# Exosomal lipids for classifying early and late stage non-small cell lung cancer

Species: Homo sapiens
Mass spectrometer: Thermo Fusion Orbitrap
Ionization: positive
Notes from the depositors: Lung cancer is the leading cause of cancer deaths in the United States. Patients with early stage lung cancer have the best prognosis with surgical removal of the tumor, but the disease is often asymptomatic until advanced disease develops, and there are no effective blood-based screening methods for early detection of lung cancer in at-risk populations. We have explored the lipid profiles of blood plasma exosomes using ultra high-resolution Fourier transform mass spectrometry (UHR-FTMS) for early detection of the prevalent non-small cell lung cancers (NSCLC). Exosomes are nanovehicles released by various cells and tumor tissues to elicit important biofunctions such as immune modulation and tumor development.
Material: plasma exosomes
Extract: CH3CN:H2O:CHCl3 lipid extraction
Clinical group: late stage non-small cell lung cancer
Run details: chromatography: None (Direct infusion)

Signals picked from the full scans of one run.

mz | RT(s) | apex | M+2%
837.620 | 520 | 6.4e4 | -
668.870 | 526 | 8.7e4 | -
635.879 | 526 | 8.1e4 | -
356.069 | 526 | 6.7e4 | -
352.898 | 526 | 6.1e4 | -
492.884 | 531 | 7.3e4 | -
460.254 | 531 | 6.6e4 | -
285.170 | 531 | 5.6e4 | -
777.123 | 537 | 8.9e4 | -
278.183 | 537 | 7.3e4 | -
195.138 | 537 | 6.8e4 | -
257.247 | 537 | 6.2e4 | -
210.185 | 537 | 6.1e4 | -
669.180 | 542 | 8.3e4 | -
521.343 | 542 | 7.0e4 | -
188.128 | 542 | 6.9e4 | -
1214.347 | 542 | 6.5e4 | -
333.204 | 542 | 6.5e4 | -
810.601 | 547 | 1.3e6 | -
789.618 | 547 | 1.4e5 | -
313.201 | 547 | 6.3e4 | -
605.067 | 553 | 7.1e4 | -
410.346 | 553 | 6.3e4 | -
259.190 | 553 | 6.3e4 | -
739.650 | 558 | 7.1e4 | -
1214.463 | 558 | 6.4e4 | -
359.204 | 564 | 6.7e4 | -
282.191 | 569 | 6.1e4 | -
346.295 | 569 | 6.1e4 | -
303.193 | 574 | 5.6e4 | -
503.377 | 574 | 5.3e4 | -
881.757 | 580 | 1.9e5 | -
760.822 | 585 | 9.6e4 | -
584.357 | 590 | 5.0e4 | -
490.869 | 607 | 5.5e4 | -
